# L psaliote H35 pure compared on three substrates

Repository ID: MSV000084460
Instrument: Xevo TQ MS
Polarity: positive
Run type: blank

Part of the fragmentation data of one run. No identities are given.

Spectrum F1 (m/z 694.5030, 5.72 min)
{"data": [[89.061,72],[105.069,45],[182.059,52],[187.140,96],[262.215,52],[263.236,95],[265.084,100],[329.184,45],[335.257,95],[336.176,88],[521.158,60],[522.168,72],[599.507,82],[599.537,45]]}

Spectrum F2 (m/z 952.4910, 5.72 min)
{"data": [[155.067,31],[245.090,39],[245.105,49],[265.069,75],[309.094,100],[331.190,52],[456.978,31],[457.113,60],[481.183,32],[501.145,41],[599.502,31],[602.177,36],[673.209,34],[778.340,36]]}

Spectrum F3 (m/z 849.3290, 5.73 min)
{"data": [[265.075,36],[309.100,100],[310.102,54],[337.273,56],[478.306,84],[488.692,38],[502.322,83],[513.176,39],[525.213,75],[547.200,40],[555.674,43],[656.365,44],[737.168,45],[742.074,62]]}

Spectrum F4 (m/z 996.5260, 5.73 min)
{"data": [[73.027,54],[222.040,30],[289.151,27],[309.096,100],[413.207,28],[437.147,25],[481.156,44],[563.214,26],[573.475,28],[599.473,33],[717.252,41],[753.880,28],[754.240,23],[973.445,25]]}

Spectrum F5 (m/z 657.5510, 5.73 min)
{"data": [[139.049,27],[287.084,55],[319.221,100],[339.286,33],[371.166,27],[375.261,80],[376.252,29],[401.260,30],[414.187,32],[453.180,27],[467.376,28],[481.157,36],[502.341,28],[614.482,37]]}

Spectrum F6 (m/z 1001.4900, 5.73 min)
{"data": [[245.034,20],[381.045,20],[409.359,25],[502.331,39],[599.492,100],[600.509,50],[611.913,18],[625.580,53],[647.875,23],[713.240,21],[740.217,18],[793.466,18],[798.443,21],[955.328,19]]}

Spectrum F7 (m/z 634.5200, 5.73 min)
{"data": [[265.067,15],[266.072,31],[325.096,18],[337.255,17],[337.272,100],[338.275,32],[355.249,22],[480.275,13],[591.059,14],[599.495,25],[600.505,28],[617.365,14],[618.514,23],[634.518,44]]}

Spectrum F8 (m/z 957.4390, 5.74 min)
{"data": [[221.271,70],[239.178,100],[338.175,69],[364.212,53],[503.442,47],[504.902,50],[513.195,68],[572.219,52],[597.489,51],[599.490,57],[599.536,44],[600.510,60],[671.240,56],[680.267,50]]}

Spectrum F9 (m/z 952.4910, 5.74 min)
{"data": [[155.065,26],[245.098,46],[335.168,51],[336.136,20],[337.270,37],[501.134,25],[501.159,29],[502.331,21],[599.493,100],[654.454,20],[671.430,20],[717.235,24],[722.157,28],[758.786,24]]}

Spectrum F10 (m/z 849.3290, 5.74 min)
{"data": [[93.071,29],[193.018,32],[237.077,37],[309.090,25],[351.148,28],[413.907,27],[480.092,38],[499.057,32],[502.332,24],[523.087,40],[525.206,100],[599.502,74],[681.283,71],[720.314,38]]}

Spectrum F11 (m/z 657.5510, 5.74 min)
{"data": [[265.117,31],[300.294,33],[319.212,50],[319.232,38],[375.252,100],[376.254,79],[415.962,35],[453.199,32],[546.216,51],[575.219,35],[585.447,73],[599.486,56],[603.447,35],[620.365,32]]}

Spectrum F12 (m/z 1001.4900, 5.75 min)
{"data": [[282.991,29],[334.146,33],[426.165,92],[437.132,35],[441.241,41],[492.575,32],[527.157,40],[599.500,100],[600.519,78],[621.130,32],[629.358,37],[649.750,33],[782.581,33],[854.530,66]]}

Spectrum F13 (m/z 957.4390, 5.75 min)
{"data": [[163.137,38],[181.035,55],[262.187,100],[311.100,36],[511.005,33],[587.346,35],[615.487,60],[692.284,69],[772.654,34],[849.407,89],[885.275,44],[900.312,64],[925.693,46],[938.770,51]]}

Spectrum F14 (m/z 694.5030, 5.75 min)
{"data": [[80.049,61],[188.106,75],[261.220,87],[321.222,59],[336.167,72],[336.183,100],[337.182,92],[410.213,82],[513.095,76],[521.163,57],[547.330,67],[618.349,63],[642.007,63],[649.433,65]]}

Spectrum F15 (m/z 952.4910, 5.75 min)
{"data": [[104.108,24],[207.072,33],[309.092,49],[334.160,28],[334.186,62],[337.265,30],[338.242,40],[457.115,32],[481.173,55],[530.197,31],[559.624,100],[599.506,28],[724.404,25],[829.039,29]]}

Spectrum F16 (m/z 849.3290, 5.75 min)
{"data": [[91.057,57],[184.074,44],[309.095,35],[375.187,57],[407.017,38],[408.077,60],[423.193,40],[502.323,100],[555.437,57],[584.268,45],[599.520,34],[672.236,37],[779.645,100],[794.250,36]]}

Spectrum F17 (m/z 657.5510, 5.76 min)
{"data": [[133.089,37],[192.041,24],[263.243,25],[319.213,26],[319.231,45],[328.706,26],[353.143,26],[375.249,100],[379.244,26],[443.387,53],[443.698,41],[534.226,31],[537.129,25],[655.373,31]]}

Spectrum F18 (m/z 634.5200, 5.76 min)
{"data": [[73.029,13],[85.032,22],[167.033,20],[195.058,17],[309.100,13],[337.275,100],[339.287,37],[340.293,47],[381.119,13],[395.981,44],[501.345,13],[540.777,15],[599.496,44],[619.524,18]]}

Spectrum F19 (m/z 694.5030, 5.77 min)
{"data": [[133.089,44],[138.027,44],[238.002,42],[245.097,59],[263.190,41],[279.096,58],[281.246,41],[302.147,45],[313.284,100],[318.314,44],[339.298,98],[433.237,50],[598.125,97],[599.498,67]]}

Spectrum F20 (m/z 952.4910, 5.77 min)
{"data": [[229.038,41],[266.076,100],[335.172,45],[337.272,41],[338.276,36],[502.338,36],[553.989,38],[641.507,39],[673.515,36],[674.452,57],[675.423,50],[683.383,40],[719.299,39],[932.471,58]]}

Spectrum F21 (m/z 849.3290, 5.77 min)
{"data": [[155.072,59],[184.070,61],[227.180,100],[309.101,95],[328.876,44],[338.285,46],[547.473,44],[561.409,69],[581.344,66],[599.267,49],[599.506,75],[665.875,91],[752.609,75],[785.444,58]]}

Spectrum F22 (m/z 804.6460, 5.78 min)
{"data": [[521.308,4],[599.510,17],[600.510,8],[621.485,100],[622.489,41],[623.492,11],[745.480,46],[746.482,26],[747.486,5]]}

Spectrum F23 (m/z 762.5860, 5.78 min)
{"data": [[120.967,15],[164.006,21],[417.209,7],[502.325,7],[599.501,24],[600.490,10],[621.481,100],[622.492,77],[623.497,13],[693.064,8],[719.458,56],[719.498,18],[720.448,20],[720.482,19]]}

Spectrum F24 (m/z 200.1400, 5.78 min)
{"data": [[78.997,25],[88.077,31],[107.086,42],[116.111,58],[117.959,56],[119.083,37],[120.050,26],[155.142,31],[158.003,100],[161.086,38],[175.129,42],[182.040,26],[182.122,45],[185.102,40]]}

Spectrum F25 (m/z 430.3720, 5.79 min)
{"data": [[109.067,14],[155.068,6],[261.033,5],[303.217,5],[304.218,6],[311.162,7],[311.292,100],[312.297,25],[312.310,9],[319.175,6],[319.200,11],[385.088,6],[393.299,8],[413.246,5]]}

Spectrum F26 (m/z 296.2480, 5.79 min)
{"data": [[171.856,28],[187.857,26],[187.871,20],[189.862,69],[196.888,37],[207.876,12],[213.876,26],[213.891,43],[215.888,80],[217.859,24],[217.882,35],[240.016,13],[256.263,100],[257.271,23]]}

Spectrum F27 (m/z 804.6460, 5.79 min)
{"data": [[521.310,4],[599.501,15],[599.521,5],[600.507,5],[621.484,100],[622.489,46],[623.487,5],[745.477,61],[746.475,32],[747.479,3]]}

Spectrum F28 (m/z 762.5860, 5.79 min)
{"data": [[120.959,5],[120.968,9],[164.010,21],[247.230,4],[502.325,6],[599.505,38],[600.501,18],[621.484,100],[621.531,7],[622.490,30],[719.466,57],[720.458,19],[720.503,5],[762.587,9]]}

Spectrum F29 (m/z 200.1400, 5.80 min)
{"data": [[76.935,30],[88.073,58],[102.097,78],[116.963,31],[116.977,86],[117.935,100],[117.956,86],[128.962,49],[131.085,39],[140.959,33],[145.099,81],[155.083,42],[163.057,32],[163.084,89]]}

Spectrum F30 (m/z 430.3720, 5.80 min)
{"data": [[121.096,10],[133.085,11],[137.100,9],[155.071,25],[287.216,19],[310.294,8],[311.165,9],[311.296,100],[317.194,8],[319.197,28],[329.753,36],[388.256,8],[415.043,8],[415.241,15]]}

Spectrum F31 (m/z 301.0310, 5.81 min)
{"data": [[117.958,43],[161.043,23],[171.852,24],[171.998,29],[176.959,36],[189.865,100],[190.872,22],[207.877,31],[217.857,65],[217.884,23],[218.878,23],[219.178,21],[219.892,38],[260.186,27]]}

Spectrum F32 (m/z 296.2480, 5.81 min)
{"data": [[116.959,13],[171.857,38],[172.869,12],[174.859,14],[175.143,12],[186.908,12],[189.862,22],[197.875,13],[213.874,19],[215.892,100],[216.889,16],[217.880,15],[256.264,89],[257.269,19]]}

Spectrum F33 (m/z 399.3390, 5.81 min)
{"data": [[81.071,19],[97.068,27],[109.063,18],[159.120,12],[187.153,24],[207.207,13],[226.979,13],[241.197,18],[255.207,19],[283.251,13],[319.195,37],[325.294,13],[381.348,100],[382.349,24]]}

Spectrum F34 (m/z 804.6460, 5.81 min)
{"data": [[135.039,3],[146.981,3],[409.137,3],[465.243,4],[521.315,3],[599.501,15],[600.507,7],[621.485,100],[622.490,42],[623.495,4],[745.478,60],[746.479,29],[747.474,7]]}

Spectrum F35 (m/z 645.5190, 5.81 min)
{"data": [[108.092,20],[173.136,14],[315.219,34],[334.160,17],[335.167,22],[335.254,33],[337.283,16],[381.793,100],[476.837,15],[547.215,16],[553.271,21],[564.458,17],[591.390,21],[597.957,17]]}

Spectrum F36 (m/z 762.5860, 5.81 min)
{"data": [[120.966,13],[539.443,8],[599.498,31],[600.490,13],[600.527,5],[621.482,100],[622.488,21],[638.469,7],[639.483,8],[719.421,9],[719.452,23],[719.481,24],[720.462,27],[721.463,6]]}

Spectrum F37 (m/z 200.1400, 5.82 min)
{"data": [[70.957,39],[76.929,40],[97.963,39],[100.078,100],[116.986,93],[117.958,45],[117.966,51],[119.956,34],[120.971,52],[158.005,39],[159.087,45],[161.106,37],[161.996,30],[162.103,37]]}

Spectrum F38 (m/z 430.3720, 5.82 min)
{"data": [[155.068,19],[173.079,17],[175.006,12],[273.932,9],[281.755,9],[308.805,18],[311.294,100],[312.301,46],[319.199,65],[320.191,19],[323.194,17],[389.188,10],[393.296,21],[416.257,10]]}

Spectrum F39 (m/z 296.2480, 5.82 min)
{"data": [[115.962,49],[123.119,27],[147.082,22],[187.867,30],[189.865,54],[207.054,23],[213.100,32],[213.890,51],[215.886,64],[215.898,47],[217.877,22],[246.103,28],[256.259,100],[257.260,30]]}

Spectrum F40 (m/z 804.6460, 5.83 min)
{"data": [[146.982,6],[184.075,8],[465.233,4],[521.307,4],[599.500,15],[621.484,100],[622.488,48],[623.492,7],[745.477,56],[746.467,18],[746.498,10],[747.488,10]]}

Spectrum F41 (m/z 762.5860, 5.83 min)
{"data": [[120.966,31],[164.007,14],[439.214,8],[440.230,8],[443.512,9],[483.181,8],[599.506,79],[600.514,19],[621.481,100],[622.486,75],[623.482,14],[639.490,10],[719.462,51],[720.466,29]]}

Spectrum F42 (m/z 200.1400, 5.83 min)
{"data": [[72.936,22],[72.987,54],[100.965,17],[105.077,18],[116.974,57],[117.961,38],[119.088,33],[119.954,16],[131.986,15],[133.103,33],[154.941,23],[158.003,100],[160.067,23],[182.133,22]]}

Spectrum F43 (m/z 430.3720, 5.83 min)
{"data": [[129.004,23],[163.038,50],[165.094,18],[187.004,17],[303.214,26],[309.155,15],[311.168,43],[311.293,100],[311.309,17],[312.299,43],[319.196,86],[390.290,22],[393.306,47],[399.319,18]]}

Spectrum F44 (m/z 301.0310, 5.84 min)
{"data": [[131.088,24],[171.857,100],[202.945,33],[216.898,27],[217.876,48],[217.888,24],[218.891,24],[223.030,39],[224.070,25],[227.171,26],[260.954,30],[263.049,25],[264.053,30],[283.178,54]]}

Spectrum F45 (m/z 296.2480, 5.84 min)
{"data": [[117.958,13],[171.856,30],[189.864,18],[192.988,17],[195.879,12],[213.875,22],[213.891,15],[215.891,100],[216.888,21],[216.903,22],[217.888,17],[256.257,61],[256.272,62],[257.261,17]]}

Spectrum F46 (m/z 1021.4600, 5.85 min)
{"data": [[184.071,12],[184.079,12],[333.161,15],[421.047,100],[599.513,21],[641.234,12],[663.194,10],[664.127,17],[684.318,17],[777.183,27],[778.211,10],[923.571,12],[937.348,11],[978.394,14]]}

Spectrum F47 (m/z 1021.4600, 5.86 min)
{"data": [[147.014,42],[184.072,100],[242.002,44],[285.294,68],[289.123,51],[334.225,43],[502.337,63],[504.161,70],[643.540,53],[713.256,44],[815.372,47],[916.071,53],[935.308,54],[980.267,44]]}

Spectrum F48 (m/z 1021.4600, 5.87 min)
{"data": [[184.070,77],[188.068,47],[250.962,37],[282.050,37],[336.257,43],[477.152,35],[503.329,47],[533.207,80],[545.859,59],[597.803,39],[621.494,35],[906.683,49],[976.282,88],[1003.779,100]]}

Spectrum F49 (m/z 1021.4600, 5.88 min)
{"data": [[184.064,36],[184.077,100],[245.223,36],[282.106,32],[502.297,85],[503.150,55],[503.322,40],[543.261,45],[599.508,41],[600.488,48],[643.607,40],[652.034,46],[655.440,47],[802.489,47]]}

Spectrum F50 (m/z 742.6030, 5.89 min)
{"data": [[184.073,6],[599.504,14],[600.509,100],[601.512,37],[602.516,8]]}

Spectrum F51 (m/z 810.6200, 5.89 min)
{"data": [[181.027,6],[184.070,21],[184.081,7],[264.265,13],[368.251,12],[380.791,8],[460.129,7],[502.331,100],[503.332,30],[504.340,7],[520.230,9],[599.499,20],[779.625,7],[810.616,7]]}

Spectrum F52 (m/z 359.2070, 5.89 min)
{"data": [[91.052,85],[219.857,74],[234.955,66],[237.041,51],[251.032,96],[257.015,55],[266.954,68],[295.103,74],[303.214,100],[305.167,68],[318.180,57],[318.245,72],[319.037,62],[327.206,72]]}

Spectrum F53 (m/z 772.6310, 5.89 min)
{"data": [[95.085,9],[104.107,6],[184.073,100],[185.073,4],[198.846,5],[209.075,6],[335.199,4],[502.327,6],[504.313,4],[515.393,6],[599.508,7],[623.871,6],[677.466,7],[701.388,5]]}

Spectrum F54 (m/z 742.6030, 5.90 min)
{"data": [[184.073,6],[599.500,14],[600.507,100],[601.511,36],[602.512,5]]}

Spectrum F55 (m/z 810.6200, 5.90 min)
{"data": [[184.072,24],[264.268,10],[295.103,5],[362.041,8],[363.986,6],[502.333,100],[503.334,17],[504.358,9],[520.235,9],[543.510,6],[599.499,23],[600.509,9],[637.470,8],[651.339,6]]}

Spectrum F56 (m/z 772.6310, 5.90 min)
{"data": [[86.097,7],[123.115,4],[133.085,4],[184.074,100],[267.053,4],[382.206,4],[461.101,4],[518.314,4],[539.119,3],[592.568,3],[600.468,5],[602.523,5],[684.312,3],[693.353,3]]}

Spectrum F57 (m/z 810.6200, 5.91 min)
{"data": [[184.073,27],[184.213,8],[264.272,12],[335.177,10],[502.330,100],[503.334,28],[504.333,11],[552.390,10],[599.497,36],[600.507,8],[641.182,7],[648.618,13],[700.567,15],[751.706,8]]}

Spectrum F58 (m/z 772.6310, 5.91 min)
{"data": [[86.098,22],[125.001,8],[184.074,100],[246.109,9],[273.219,4],[288.203,6],[338.276,4],[417.075,4],[560.078,6],[599.486,5],[658.152,8],[682.782,5],[710.515,5],[761.891,8]]}

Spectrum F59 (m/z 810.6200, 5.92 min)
{"data": [[184.072,28],[264.269,9],[335.162,9],[336.163,6],[502.330,100],[503.334,17],[504.342,12],[520.242,10],[522.232,5],[555.414,6],[599.512,7],[600.505,17],[630.617,5],[670.396,8]]}

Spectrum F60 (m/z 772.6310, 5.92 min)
{"data": [[125.000,6],[184.072,100],[185.084,8],[277.955,3],[291.037,5],[292.136,4],[335.159,5],[502.497,4],[575.503,6],[599.490,4],[600.501,7],[601.534,8],[602.522,9],[756.550,5]]}

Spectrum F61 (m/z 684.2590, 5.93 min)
{"data": [[95.078,17],[149.035,26],[247.017,57],[266.993,29],[289.959,28],[337.271,44],[341.016,100],[342.023,35],[355.067,19],[429.095,37],[430.090,31],[477.000,18],[648.434,17],[665.625,17]]}

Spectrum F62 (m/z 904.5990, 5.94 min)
{"data": [[95.086,11],[104.099,25],[104.110,29],[112.050,34],[133.082,12],[305.980,100],[306.988,29],[307.970,14],[414.438,14],[426.021,13],[599.494,12],[601.516,12],[760.028,11],[845.257,11]]}

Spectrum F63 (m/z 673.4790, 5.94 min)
{"data": [[138.032,84],[181.032,22],[184.071,100],[237.025,28],[293.924,89],[337.170,62],[337.266,78],[338.070,52],[338.167,34],[478.332,24],[549.362,34],[561.305,33],[602.204,23],[653.440,24]]}

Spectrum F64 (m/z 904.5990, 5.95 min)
{"data": [[104.105,19],[155.070,7],[156.990,10],[227.086,7],[281.053,7],[305.980,100],[306.104,15],[306.981,36],[310.048,11],[429.077,12],[450.320,14],[551.188,18],[760.455,12],[767.404,8]]}

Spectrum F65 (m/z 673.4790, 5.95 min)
{"data": [[184.073,22],[263.235,28],[295.120,15],[307.320,17],[335.158,27],[337.274,100],[338.167,24],[338.272,16],[339.297,17],[375.699,19],[411.187,16],[415.234,17],[535.181,24],[546.785,19]]}

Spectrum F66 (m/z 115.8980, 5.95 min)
{"data": [[51.020,100]]}

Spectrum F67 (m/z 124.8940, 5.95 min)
{"data": [[83.064,100]]}

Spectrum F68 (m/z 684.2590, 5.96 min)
{"data": [[165.015,20],[221.085,50],[266.998,17],[337.270,52],[341.018,100],[342.016,28],[343.014,24],[355.071,95],[429.072,44],[429.092,42],[431.081,27],[664.624,33],[673.420,13],[674.437,13]]}

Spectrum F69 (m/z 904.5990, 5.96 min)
{"data": [[104.108,26],[257.966,15],[284.316,9],[305.981,100],[306.006,9],[306.979,19],[517.148,15],[599.511,15],[603.049,11],[623.161,12],[696.221,9],[802.537,9],[827.416,10],[886.470,13]]}

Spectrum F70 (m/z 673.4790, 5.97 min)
{"data": [[124.999,18],[184.073,100],[204.169,16],[313.272,23],[330.165,27],[337.274,36],[339.285,25],[380.270,18],[418.275,18],[503.884,23],[591.504,31],[651.432,18],[651.461,27],[653.454,25]]}

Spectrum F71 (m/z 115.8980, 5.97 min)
{"data": [[77.034,56],[91.050,100]]}

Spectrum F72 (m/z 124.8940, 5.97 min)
{"data": [[83.059,100]]}

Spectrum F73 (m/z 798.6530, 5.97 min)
{"data": [[86.099,8],[124.996,5],[184.073,100],[185.078,7],[707.298,4],[775.883,3],[780.546,3],[782.539,3]]}

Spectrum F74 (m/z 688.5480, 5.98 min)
{"data": [[71.092,5],[337.277,3],[547.474,100],[548.457,10],[548.479,41],[549.476,4],[549.497,6]]}

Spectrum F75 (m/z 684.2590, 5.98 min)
{"data": [[163.149,20],[207.031,25],[221.082,26],[245.105,34],[266.994,42],[299.097,20],[329.162,46],[337.278,50],[341.018,100],[342.021,52],[356.063,27],[429.086,53],[430.087,34],[674.429,20]]}

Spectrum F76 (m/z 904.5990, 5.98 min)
{"data": [[104.112,8],[155.069,8],[257.954,9],[289.978,7],[305.981,100],[306.975,28],[326.066,7],[481.165,7],[502.336,9],[503.351,11],[603.471,12],[613.194,7],[689.337,7],[826.480,7]]}

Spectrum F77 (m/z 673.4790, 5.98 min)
{"data": [[133.084,61],[165.022,63],[184.071,52],[239.103,71],[309.286,38],[335.163,68],[337.275,92],[339.166,58],[385.149,49],[388.323,100],[417.257,36],[477.104,36],[619.376,43],[651.451,51]]}

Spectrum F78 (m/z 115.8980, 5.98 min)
{"data": [[77.046,100]]}

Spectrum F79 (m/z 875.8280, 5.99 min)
{"data": [[254.867,35],[325.257,19],[427.347,21],[502.318,42],[502.344,22],[521.434,40],[593.456,33],[595.475,100],[596.460,27],[596.487,29],[597.483,41],[599.473,25],[599.493,22],[857.711,20]]}

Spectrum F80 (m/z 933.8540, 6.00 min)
{"data": [[171.000,12],[215.108,9],[264.235,15],[281.084,9],[342.307,12],[599.496,18],[637.477,100],[638.486,34],[640.492,10],[651.448,12],[653.466,30],[654.480,28],[808.023,9],[930.312,15]]}

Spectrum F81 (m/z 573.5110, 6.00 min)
{"data": [[79.052,47],[109.099,81],[133.103,59],[165.176,45],[225.156,54],[245.225,75],[261.226,49],[262.253,55],[265.250,100],[305.061,57],[335.160,52],[353.182,57],[527.195,66],[532.312,43]]}

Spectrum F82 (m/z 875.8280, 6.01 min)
{"data": [[243.209,22],[337.286,22],[338.278,57],[521.436,31],[539.450,19],[588.143,21],[593.462,38],[595.459,100],[595.484,83],[596.478,71],[599.465,22],[604.386,23],[613.480,19],[857.687,26]]}

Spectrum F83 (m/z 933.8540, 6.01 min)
{"data": [[260.316,15],[389.208,17],[514.176,13],[577.529,24],[599.513,15],[637.481,100],[638.459,17],[638.488,24],[651.456,16],[652.453,19],[653.471,37],[654.472,18],[655.475,19],[917.521,22]]}

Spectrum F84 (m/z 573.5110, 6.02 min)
{"data": [[81.073,43],[85.097,73],[93.070,51],[117.090,46],[123.120,43],[133.100,50],[173.085,58],[243.216,68],[263.239,100],[263.254,53],[265.249,49],[334.196,50],[387.178,55],[433.806,53]]}

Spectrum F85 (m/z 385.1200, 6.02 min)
{"data": [[112.993,30],[128.066,28],[147.111,22],[190.159,27],[198.948,26],[201.125,62],[226.231,51],[243.081,63],[257.101,24],[289.055,55],[303.213,40],[305.283,29],[347.156,100],[347.179,26]]}

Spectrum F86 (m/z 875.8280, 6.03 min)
{"data": [[91.054,17],[104.105,19],[394.222,20],[436.134,40],[483.340,16],[521.433,40],[567.438,20],[595.472,100],[596.471,74],[600.731,16],[613.476,18],[655.489,16],[667.480,18],[793.617,25]]}

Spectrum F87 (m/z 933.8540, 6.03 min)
{"data": [[289.141,28],[319.220,16],[353.668,46],[409.973,33],[426.297,19],[439.103,23],[547.300,20],[597.492,16],[637.473,100],[638.479,23],[638.501,18],[638.971,27],[653.473,61],[654.478,26]]}

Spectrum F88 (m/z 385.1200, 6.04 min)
{"data": [[121.099,49],[131.092,100],[149.133,44],[161.133,44],[173.084,66],[204.188,51],[247.045,53],[274.128,54],[310.171,50],[324.975,56],[343.190,54],[345.153,79],[368.384,51],[385.115,96]]}

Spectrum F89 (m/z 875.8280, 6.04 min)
{"data": [[311.243,25],[337.270,13],[423.344,29],[502.323,16],[521.429,27],[539.428,20],[539.456,19],[577.458,19],[593.458,25],[595.474,100],[596.474,32],[597.480,19],[599.503,21],[737.576,15]]}

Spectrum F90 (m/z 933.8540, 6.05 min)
{"data": [[383.030,12],[573.488,18],[637.431,14],[637.480,100],[638.464,15],[638.490,30],[639.483,14],[652.475,11],[653.455,37],[653.497,14],[654.515,11],[655.498,12],[818.449,13],[931.711,11]]}

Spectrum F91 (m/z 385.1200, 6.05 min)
{"data": [[106.068,30],[121.100,33],[155.074,25],[195.225,41],[201.156,29],[261.868,28],[273.094,19],[275.267,19],[296.322,40],[303.222,100],[304.907,66],[341.014,26],[347.159,26],[367.232,21]]}
